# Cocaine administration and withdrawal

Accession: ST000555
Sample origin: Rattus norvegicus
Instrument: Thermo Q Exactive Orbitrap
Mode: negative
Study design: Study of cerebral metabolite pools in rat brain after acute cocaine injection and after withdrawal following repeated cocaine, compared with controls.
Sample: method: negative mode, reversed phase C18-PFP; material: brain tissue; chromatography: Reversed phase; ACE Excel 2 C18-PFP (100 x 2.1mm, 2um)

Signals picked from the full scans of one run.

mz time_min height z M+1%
839.2 2.20 5.3e4 1 70
222.0 2.21 1.0e5 1 13
429.2 2.21 8.8e4 1 23
241.1 2.22 5.7e4 1 22
258.1 2.22 4.5e4 1 12
288.1 2.22 5.4e4 1 20
356.1 2.25 3.4e5 1 17
712.9 2.25 9.0e4 1 28
249.1 2.29 2.5e5 1 12
499.0 2.29 5.4e4 1 34
176.0 2.29 5.5e4 1 14
194.0 2.32 4.6e5 1 11
122.0 2.39 4.9e4 1 11
389.1 2.39 6.3e4 1 18
444.1 2.40 9.2e4 1 30
269.2 2.42 5.1e4 1 18
322.1 2.44 5.0e4 1 20
231.1 2.46 1.4e5 1 17
224.0 2.46 7.8e4 - -
261.1 2.46 7.1e4 1 18
202.1 2.54 7.3e4 - -
144.1 2.57 4.5e4 - -
309.1 2.59 8.8e4 1 16
414.1 2.61 2.0e5 1 25
389.1 2.65 4.1e5 1 18
225.2 2.69 5.8e4 - -
236.1 2.71 6.7e4 1 16
446.2 2.72 1.1e5 1 24
424.1 2.72 5.2e4 1 27
422.1 2.73 5.8e4 1 29
414.1 2.74 4.3e5 1 25
814.9 2.74 8.1e4 1 40
828.9 2.74 4.7e4 1 33
187.0 2.76 1.3e5 1 9
400.2 2.77 4.1e5 1 23
800.9 2.77 8.9e4 1 38
738.9 2.84 5.3e4 - -
739.6 2.84 5.1e4 - -
198.0 2.91 4.3e6 1 11
200.1 2.91 1.4e6 1 11
398.9 2.91 5.8e5 1 30
419.1 2.91 9.7e4 1 33
818.9 2.91 7.8e4 1 41
471.2 2.91 7.2e4 1 31
421.1 2.91 6.4e4 1 39
618.1 2.91 6.2e4 1 52
748.9 2.91 4.6e4 1 58
396.9 2.92 1.1e6 1 25
821.0 2.92 1.0e5 1 44
620.2 2.92 6.4e4 1 58
302.2 2.92 5.6e4 1 14
823.0 2.92 4.5e4 1 45
748.5 2.92 4.4e4 1 61
736.1 2.93 1.7e5 1 38
371.1 2.93 1.7e5 1 24
443.9 2.93 1.4e5 - -
738.0 2.93 6.8e4 1 44
446.0 2.93 5.2e4 1 22
360.1 2.94 4.7e5 1 18
245.1 2.94 3.7e5 1 17
362.1 2.94 1.7e5 1 22
491.0 2.94 7.8e4 1 28
537.1 2.94 6.2e4 1 44
605.9 2.94 1.7e5 1 30
783.4 2.94 7.6e4 - -
608.0 2.94 6.1e4 1 38
721.0 2.95 2.1e5 1 50
723.0 2.95 1.3e5 1 34
743.1 2.96 4.2e4 1 31
736.0 3.01 5.0e4 1 46
255.1 3.01 7.7e5 1 15
750.9 3.01 2.6e5 1 41
375.1 3.01 5.9e4 1 22
528.3 3.02 4.6e4 1 22
471.2 3.03 4.2e4 1 32
265.1 3.08 1.6e5 1 15
293.1 3.10 1.1e5 1 18
226.1 3.13 1.1e5 1 16
509.0 3.14 7.2e4 1 22
754.0 3.14 4.6e4 1 34
511.1 3.14 4.3e4 1 28
242.0 3.14 9.0e5 1 15
244.0 3.14 8.9e5 1 10
486.8 3.14 2.9e5 1 20
488.7 3.14 1.6e5 1 19
484.8 3.14 1.5e5 1 47
528.3 3.15 1.1e5 1 35
337.1 3.28 8.2e4 1 22
190.1 3.40 4.3e4 1 15
895.1 3.46 2.8e5 - -
952.7 3.46 1.1e5 1 14
952.0 3.47 9.8e4 - -
895.7 3.47 8.0e4 - -
850.6 3.47 6.3e4 1 35
329.2 3.49 4.6e4 1 17
723.3 3.53 9.6e4 1 6
964.6 3.53 4.2e4 - -
774.0 3.54 6.7e4 - -
748.1 3.58 5.9e4 1 6
513.1 3.62 1.0e5 1 37
451.4 3.62 1.2e5 1 28
794.7 3.65 4.5e4 1 26
257.2 3.75 5.3e4 1 14
997.9 3.75 5.1e4 1 21
615.1 3.81 4.8e4 - -
869.5 3.82 5.1e4 1 53
457.2 3.83 9.2e4 1 23
987.8 3.86 5.0e4 1 34
596.9 3.92 6.1e4 1 11
796.2 3.92 5.2e4 1 22
680.4 3.96 5.5e4 - -
980.8 3.97 5.5e4 - -
158.2 4.08 2.6e6 1 9
157.3 4.08 4.7e5 - -
156.3 4.08 7.8e4 - -
487.3 4.11 1.1e6 1 27
243.3 4.11 3.4e5 1 4
509.3 4.11 1.2e5 1 28
975.4 4.11 1.1e5 1 59
997.4 4.11 7.4e4 1 51
444.3 4.12 4.6e4 1 27
283.2 4.14 1.7e5 1 20
444.3 4.18 1.3e5 1 23
393.3 4.18 8.0e4 1 21
446.2 4.22 5.0e4 1 33
414.3 4.25 4.9e4 1 28
285.2 4.40 4.0e5 1 17
142.1 4.40 4.3e4 - -
471.3 4.46 8.3e4 1 24
309.2 4.46 7.0e4 1 19
444.3 4.46 6.5e4 1 35
471.3 4.51 1.6e5 1 24
493.3 4.51 5.7e4 1 27
333.2 4.54 2.2e5 1 24
157.1 4.61 6.4e4 1 13
335.2 4.62 4.9e4 1 19
239.2 4.63 6.6e4 1 18
293.2 4.65 6.0e5 1 18
376.9 4.65 5.9e4 1 21
311.3 4.67 9.2e5 1 19
155.2 4.67 8.4e4 - -
333.3 4.67 7.4e4 1 25
243.2 4.68 1.9e5 1 14
305.1 4.70 7.5e4 1 24
335.2 4.71 6.6e4 1 17
422.3 4.73 5.2e4 1 30
359.3 4.80 4.2e4 1 24
380.0 4.81 1.2e5 1 30
382.0 4.81 7.2e4 1 22
422.2 4.82 9.5e4 1 32
313.3 4.86 4.2e5 1 20
156.2 4.86 4.8e4 - -
277.2 4.87 5.9e4 1 17
541.3 4.87 4.6e4 1 27
213.2 4.87 4.2e4 1 15
361.3 4.89 6.9e4 1 21
397.2 4.89 5.6e4 1 32
190.2 4.91 6.0e6 1 11
189.4 4.91 1.5e6 - -
241.2 4.91 6.7e5 1 14
188.5 4.91 1.7e5 - -
215.1 4.91 6.0e4 1 18
171.1 4.94 5.8e4 1 10
422.3 4.95 8.9e4 1 30
514.3 4.99 1.3e5 1 34
379.2 5.00 1.5e6 1 22
243.2 5.00 2.0e5 - -
781.4 5.00 7.9e4 1 45
241.2 5.01 2.7e5 1 16
809.5 5.01 5.1e4 1 43
407.3 5.02 8.9e5 1 26
491.0 5.02 1.1e5 1 21
837.6 5.02 1.0e5 1 52
815.5 5.02 6.0e4 1 59
279.2 5.03 7.3e4 - -
223.2 5.04 7.6e4 1 18
316.1 5.04 4.2e4 - -
285.1 5.04 4.2e4 1 20
243.2 5.05 1.1e6 1 15
221.2 5.07 1.8e6 1 14
269.2 5.07 2.6e5 1 20
267.2 5.07 7.4e4 1 21
197.2 5.07 1.5e5 1 15
255.2 5.07 1.4e5 1 15
327.3 5.07 6.7e4 1 23
277.2 5.08 5.0e5 1 19
249.2 5.10 2.2e5 1 22
241.2 5.12 2.4e5 1 17
317.2 5.13 2.5e5 1 19
659.3 5.13 1.4e5 1 31
681.2 5.13 7.5e4 1 38
635.3 5.14 6.9e5 1 27
271.3 5.14 5.4e5 1 18
295.3 5.14 1.4e5 1 29
657.2 5.15 2.1e5 1 27
267.3 5.15 7.0e4 1 27
319.2 5.15 4.7e4 1 27
391.3 5.16 1.0e5 1 31
223.2 5.16 1.9e6 1 16
247.2 5.17 8.6e6 1 18
